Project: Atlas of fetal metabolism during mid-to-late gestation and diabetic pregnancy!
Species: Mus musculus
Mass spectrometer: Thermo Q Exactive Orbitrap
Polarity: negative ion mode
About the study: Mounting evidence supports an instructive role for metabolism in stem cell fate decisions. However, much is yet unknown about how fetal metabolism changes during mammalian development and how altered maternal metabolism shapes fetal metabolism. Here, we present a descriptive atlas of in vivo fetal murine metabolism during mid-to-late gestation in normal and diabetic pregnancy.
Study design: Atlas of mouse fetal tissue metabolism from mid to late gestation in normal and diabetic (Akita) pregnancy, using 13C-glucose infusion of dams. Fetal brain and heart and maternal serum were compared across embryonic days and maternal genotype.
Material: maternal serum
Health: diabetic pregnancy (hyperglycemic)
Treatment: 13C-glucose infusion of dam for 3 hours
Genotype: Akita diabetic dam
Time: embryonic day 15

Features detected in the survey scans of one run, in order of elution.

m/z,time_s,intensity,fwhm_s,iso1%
305.0615,718,1.8e4,57,-
192.9101,718,1.8e4,57,-
601.2297,718,1.7e4,20,-
181.0576,718,1.7e4,27,-
351.0188,718,1.7e4,41,-
448.9878,718,1.7e4,37,-
196.8931,718,1.6e4,41,-
359.1057,718,1.5e4,24,-
145.1016,718,1.5e4,34,-
381.0876,718,1.5e4,24,-
270.0068,718,1.4e4,24,-
455.0194,718,1.3e4,20,-
350.0865,718,1.3e4,28,-
587.2345,718,1.1e4,20,-
505.9849,718,1.1e4,31,-
313.1845,721,4.7e5,34,13
265.0561,721,4.3e5,34,6
319.0620,721,4.2e5,37,9
237.1232,721,3.3e5,366,-
229.0793,721,2.1e5,37,10
169.0967,721,2.0e5,275,9
251.0613,721,1.4e5,37,8
353.1767,721,9.3e4,27,13
241.0850,721,8.7e4,37,-
306.0753,721,7.3e4,212,-
419.1483,721,7.2e4,27,15
243.0740,721,6.8e4,30,-
117.9271,721,6.5e4,54,-
291.2028,721,6.0e4,24,-
195.9043,721,5.7e4,57,-
334.1404,721,5.3e4,37,-
216.9270,721,5.3e4,80,-
427.0065,721,5.0e4,37,-
281.0298,721,4.4e4,30,-
146.0937,721,4.0e4,34,-
397.1663,721,3.9e4,30,-
245.0534,721,3.9e4,34,-
356.1846,721,3.7e4,34,-
351.1814,721,3.5e4,34,-
154.0604,721,3.3e4,51,-
245.0223,721,2.8e4,27,-
455.1252,721,2.7e4,30,-
199.0683,721,2.7e4,34,-
114.9325,721,2.7e4,48,-
481.2710,721,2.6e4,17,-
445.0172,721,2.5e4,34,-
201.0633,721,2.5e4,30,-
447.0060,721,2.4e4,34,-
476.1429,721,2.3e4,37,-
329.1581,721,2.3e4,24,-
449.1169,721,2.3e4,24,-
435.1219,721,2.1e4,30,-
165.0627,721,2.0e4,27,-
325.1607,721,2.0e4,34,-
524.9831,721,2.0e4,30,-
143.0809,721,1.9e4,30,-
94.9687,721,1.9e4,99,-
457.0181,721,1.9e4,34,-
367.0403,721,1.9e4,27,-
118.9253,721,1.9e4,47,-
397.0390,721,1.9e4,37,-
459.1408,721,1.8e4,30,-
475.1334,721,1.7e4,30,-
413.1393,721,1.7e4,24,-
521.2630,721,1.5e4,20,-
188.0916,721,1.5e4,279,-
196.9019,721,1.4e4,88,-
316.8885,721,1.4e4,73,-
479.2758,721,1.4e4,17,-
369.1506,721,1.3e4,24,-
595.0928,721,1.3e4,20,-
425.0242,721,1.3e4,24,-
285.0148,721,1.2e4,20,-
276.8940,721,1.2e4,70,-
553.1002,721,1.1e4,17,-
194.9044,724,3.5e5,54,-
267.0355,724,4.9e4,37,-
293.1748,724,3.3e4,356,-
115.9191,724,3.2e4,34,-
356.8965,724,2.8e4,69,-
118.0493,724,2.7e4,290,-
191.0267,724,2.3e4,30,-
191.0902,724,2.0e4,71,-
574.0682,724,1.7e4,30,-
417.1529,724,1.5e4,27,-
344.0618,724,1.3e4,30,-
291.0540,728,1.0e5,37,-
345.0582,728,5.1e4,37,-
466.9989,728,2.6e4,41,-
504.9843,728,1.4e4,30,-
374.1326,728,1.4e4,37,-
428.9948,728,1.2e4,17,-
470.0063,728,1.1e4,23,-
389.0222,731,2.2e4,34,-
260.9090,731,1.7e4,159,-
145.1218,731,1.6e4,236,-
488.9804,731,1.3e4,34,-
134.0456,731,1.1e4,99,-
182.9299,735,5.1e4,40,-
223.0867,735,4.1e4,44,-
278.9194,735,3.8e4,134,-
423.0354,735,2.9e4,34,-
145.1215,735,2.2e4,122,-
209.0080,735,1.9e4,23,-
327.0481,735,1.8e4,34,-
338.8853,735,1.7e4,86,-
379.0408,735,1.5e4,37,-
263.0793,735,1.2e4,24,-
182.8965,738,1.1e5,50,-
94.9914,738,9.1e4,87,-
184.8926,738,3.7e4,134,-
182.9814,738,3.1e4,17,-
145.1169,738,2.9e4,20,-
145.0791,738,2.6e4,13,-
146.0443,738,1.5e4,317,-
184.9423,738,1.1e4,20,-
182.9712,741,8.2e4,300,-
191.0267,741,1.8e4,47,-
145.0853,741,1.5e4,34,-
357.1641,741,1.3e4,13,-
363.1723,745,6.3e4,23,-
319.2086,745,3.4e4,20,-
447.1540,745,2.2e4,16,-
461.1487,745,1.9e4,16,-
439.1668,745,1.4e4,13,-
341.1903,748,2.1e5,23,12
271.0803,748,1.3e5,43,-
293.0621,748,1.3e5,43,-
451.0414,748,4.9e4,43,25
493.3190,748,1.9e4,13,-
173.0926,748,1.7e4,30,-
619.1282,748,1.1e4,13,-
371.0386,748,1.1e4,33,-
131.0810,751,4.1e5,37,5
369.1964,751,3.5e5,33,14
347.2145,751,2.6e5,30,13
521.3251,751,1.2e5,17,20
384.1906,751,9.0e4,43,-
257.0857,751,8.1e4,40,-
391.1784,751,8.0e4,33,17
174.1004,751,7.9e4,40,-
373.0643,751,6.0e4,37,15
445.1914,751,4.3e4,33,-
355.0538,751,3.9e4,40,-
543.3071,751,3.5e4,23,-
467.1729,751,3.3e4,27,-
385.1706,751,2.5e4,27,-
565.2891,751,2.3e4,27,-
395.0460,751,1.9e4,40,-
273.0600,751,1.7e4,40,-
619.3017,751,1.6e4,13,-
372.0680,751,1.6e4,34,-
558.3011,751,1.5e4,27,-
407.1517,751,1.5e4,27,-
417.0282,751,1.4e4,40,-
695.4365,751,1.3e4,13,-
241.0010,751,1.3e4,33,-
226.1073,751,1.1e4,229,-
190.1435,751,1.0e4,183,-
211.0588,755,6.3e4,40,-
173.0771,755,5.1e4,37,-
173.1268,755,4.8e4,33,-
156.0763,755,4.3e4,37,-
173.0423,755,3.7e4,43,-
475.1601,755,2.1e4,34,-
489.1550,755,1.8e4,34,-
485.0237,755,1.8e4,44,-
347.0680,755,1.6e4,40,-
580.2832,755,1.2e4,27,-
196.0820,755,1.1e4,30,-
453.0301,755,1.0e4,33,-
279.0676,758,1.0e5,44,10
178.0583,758,8.4e4,40,-
362.1465,758,4.1e4,47,-
295.0414,758,2.7e4,44,-
476.9944,758,2.2e4,44,-
379.9073,758,1.4e4,110,-
450.0448,758,1.2e4,30,-
235.0776,761,1.5e5,44,8
455.0127,761,3.7e4,44,-
173.1090,761,1.9e4,37,-
104.9985,761,1.8e4,190,-
317.0232,761,1.7e4,44,-
337.0258,761,1.5e4,44,-
377.0357,765,2.7e4,44,-
173.1148,765,1.3e4,27,-
341.0418,765,1.3e4,30,-
191.0272,765,1.2e4,58,-
475.0119,765,1.2e4,34,-
94.9821,765,1.1e4,38,-
473.0225,765,1.1e4,34,-
94.9914,768,1.3e5,30,-
301.0494,768,7.5e4,47,10
173.0799,768,3.7e4,30,-
173.1293,768,3.5e4,20,-
251.0517,768,2.1e4,44,-
887.3025,768,2.0e4,20,70
251.0931,768,1.9e4,40,-
407.0470,768,1.6e4,40,-
329.0700,768,1.3e4,33,-
